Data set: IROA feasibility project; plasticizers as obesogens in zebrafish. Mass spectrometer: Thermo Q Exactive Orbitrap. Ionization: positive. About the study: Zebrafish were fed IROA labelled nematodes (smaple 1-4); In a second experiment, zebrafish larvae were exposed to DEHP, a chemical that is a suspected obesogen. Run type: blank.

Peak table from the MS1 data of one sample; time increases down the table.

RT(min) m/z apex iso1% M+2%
13.25 149.059 8.8e4 - -
13.25 131.533 5.9e4 - -
13.25 132.531 2.5e4 - -
13.25 167.070 1.9e4 - -
13.26 107.049 8.9e4 - -
13.26 89.506 5.3e4 - -
13.26 90.507 4.0e4 - -
13.26 323.160 3.6e4 - -
13.26 200.101 2.5e4 - -
13.26 84.058 2.2e4 - -
13.26 142.948 3.1e4 - -
13.26 230.247 2.1e4 - -
13.27 79.018 1.0e5 - -
13.27 714.537 3.5e4 41 -
13.27 396.332 1.3e5 21 -
13.27 115.075 4.0e4 - -
13.27 84.058 2.7e4 - -
13.28 401.288 4.3e4 23 -
13.28 379.303 3.2e4 - -
13.28 315.252 3.0e4 - -
13.28 89.507 4.4e4 - -
13.29 337.235 1.7e4 - -
13.29 88.076 1.2e5 - -
13.29 129.055 3.7e4 - -
13.29 297.241 3.3e4 - -
13.29 101.060 2.6e4 - -
13.30 259.189 7.1e4 17 -
13.30 147.065 3.4e4 - -
13.30 83.039 1.7e4 - -
13.30 79.018 1.1e5 - -
13.30 102.009 1.7e4 - -
13.31 84.058 2.9e4 - -
13.31 300.289 1.7e4 - -
13.31 267.172 3.4e4 - -
13.31 322.271 3.2e4 - -
13.32 357.261 6.3e4 21 -
13.32 255.231 4.3e4 - -
13.32 315.196 4.2e4 - -
13.32 335.279 8.1e4 - -
13.33 102.028 1.8e4 - -
13.33 102.063 1.8e4 - -
13.34 84.058 2.8e4 - -
13.34 89.507 4.5e4 - -
13.35 129.070 5.5e4 - -
13.35 484.383 1.7e4 - -
13.35 193.122 3.4e4 - -
13.36 221.117 1.0e5 15 -
13.36 163.075 3.4e4 - -
13.36 383.166 8.6e4 22 -
13.36 378.213 2.9e4 - -
13.38 308.279 1.4e5 20 -
13.38 313.234 1.3e5 19 -
13.38 291.252 1.2e5 18 -
13.38 322.271 4.3e4 - -
13.38 282.279 3.2e4 - -
13.38 351.287 1.7e4 - -
13.38 300.290 1.7e4 - -
13.38 84.058 3.3e4 - -
13.39 289.154 5.1e4 - -
13.39 143.143 1.8e4 - -
13.40 270.314 2.6e4 - -
13.40 281.174 2.6e4 - -
13.40 84.058 2.4e4 - -
13.40 79.018 9.6e4 - -
13.40 83.041 1.8e4 - -
13.41 178.568 8.4e4 24 -
13.41 149.059 6.9e4 - -
13.41 440.358 2.9e4 26 -
13.41 123.080 2.5e4 - -
13.41 151.097 2.1e4 - -
13.41 82.022 3.1e4 - -
13.41 121.028 3.0e4 - -
13.42 70.013 1.0e5 - -
13.42 89.507 5.3e4 - -
13.43 164.930 2.2e4 - -
13.44 90.507 4.3e4 - -
13.44 83.041 1.8e4 - -
13.45 88.076 1.3e5 - -
13.45 89.507 4.7e4 - -
13.45 82.022 2.5e4 - -
13.46 200.201 1.0e5 14 -
13.46 79.018 9.6e4 - -
13.46 396.332 1.1e5 22 -
13.46 401.288 3.8e4 28 -
13.46 379.303 3.0e4 - -
13.47 378.212 3.3e4 - -
13.47 127.112 3.0e4 - -
13.47 383.165 2.3e4 - -
13.48 322.271 3.3e4 - -
13.48 84.058 3.2e4 - -
13.48 282.279 2.7e4 - -
13.48 215.164 2.6e4 - -
13.48 454.374 1.9e4 - -
13.48 277.178 1.6e4 - -
13.48 182.190 4.5e4 18 -
13.48 85.101 3.8e4 - -
13.48 141.163 1.8e4 - -
13.49 82.022 3.0e4 - -
13.49 71.085 1.6e4 - -
13.49 247.226 8.7e4 19 -
13.49 107.070 3.5e4 - -
13.49 264.253 3.2e4 - -
13.50 70.013 9.4e4 - -
13.51 255.232 2.5e4 - -
13.51 85.076 3.5e4 - -
13.51 372.346 1.9e4 - -
13.51 155.143 1.7e4 - -
13.52 185.153 1.1e5 14 -
13.52 167.143 4.9e4 13 -
13.52 181.065 3.7e4 - -
13.52 394.327 3.0e4 - -
13.52 249.184 9.3e4 13 -
13.53 355.223 4.6e4 18 -
13.53 211.169 3.7e4 - -
13.53 89.507 3.9e4 - -
13.53 84.058 3.0e4 - -
13.53 772.580 2.3e4 53 -
13.53 377.207 2.2e4 - -
13.54 410.348 3.1e4 26 -
13.55 301.141 3.0e4 - -
13.55 323.122 1.8e4 - -
13.56 79.018 8.3e4 - -
13.57 183.065 1.8e4 - -
13.57 165.054 1.6e4 - -
13.57 155.070 7.1e4 - -
13.57 89.507 4.0e4 - -
13.57 221.117 1.7e4 - -
13.58 149.059 1.2e5 9 -
13.58 315.122 3.7e4 21 -
13.58 322.293 3.7e4 26 -
13.58 84.058 3.5e4 - -
13.58 336.309 3.2e4 - -
13.58 332.148 2.8e4 - -
13.58 151.097 2.4e4 - -
13.59 282.279 8.1e4 18 -
13.59 229.143 7.2e4 - -
13.59 251.124 4.1e4 - -
13.59 300.290 3.4e4 - -
13.59 91.504 1.9e4 - -
13.59 322.271 9.3e4 19 -
13.59 251.163 2.1e4 - -
13.59 349.293 1.7e4 - -
13.59 209.117 1.6e4 - -
13.60 430.887 2.8e4 - -
13.60 309.205 1.7e4 - -
13.60 181.159 4.4e4 18 -
13.60 432.886 2.0e4 - -
13.61 366.320 3.5e4 24 -
13.61 156.600 2.2e4 - -
13.62 79.018 7.2e4 - -
13.62 83.041 2.1e4 - -
13.62 444.307 1.2e5 23 -
13.62 457.301 7.8e4 25 -
13.62 437.205 6.9e4 26 13
13.62 430.292 5.8e4 - -
13.62 84.058 4.0e4 - -
13.62 499.314 3.6e4 - -
13.63 231.138 2.1e4 - -
13.63 82.022 2.5e4 - -
13.63 239.615 2.1e4 - -
13.63 255.232 2.1e4 - -
13.64 271.227 6.2e4 14 -
13.64 327.250 2.6e4 - -
13.64 275.221 2.3e4 - -
13.65 305.267 2.3e4 - -
13.65 70.013 8.0e4 - -
13.66 79.018 7.8e4 - -
13.66 84.058 2.9e4 - -
13.67 264.253 1.2e5 16 -
13.67 107.070 3.4e4 - -
13.67 82.022 2.1e4 - -
13.68 84.058 3.4e4 - -
13.69 159.138 3.7e4 - -
13.69 117.070 3.6e4 - -
13.69 153.127 3.6e4 - -
13.70 251.128 5.1e4 - -
13.70 89.506 3.8e4 - -
13.70 273.109 2.7e4 - -
13.70 177.054 2.6e4 - -
13.70 83.040 2.3e4 - -
13.71 170.096 3.2e4 - -
13.71 346.332 2.8e4 24 -
13.72 84.058 3.2e4 - -
13.73 300.290 1.9e4 - -
13.73 437.193 1.8e4 - -
13.73 322.271 7.7e4 20 -
13.73 282.279 7.0e4 21 -
13.73 84.058 3.7e4 - -
13.73 265.215 3.1e4 - -
13.73 287.198 2.1e4 - -
13.73 394.327 1.9e4 - -
13.74 357.299 2.9e4 - -
13.74 178.112 2.7e4 - -
13.74 397.292 2.5e4 - -
13.74 238.253 1.9e4 - -
13.74 263.162 1.7e4 - -
13.75 240.232 9.8e4 - -
13.75 211.206 4.8e4 17 -
13.75 83.056 1.9e4 - -
13.75 271.227 5.8e4 22 -
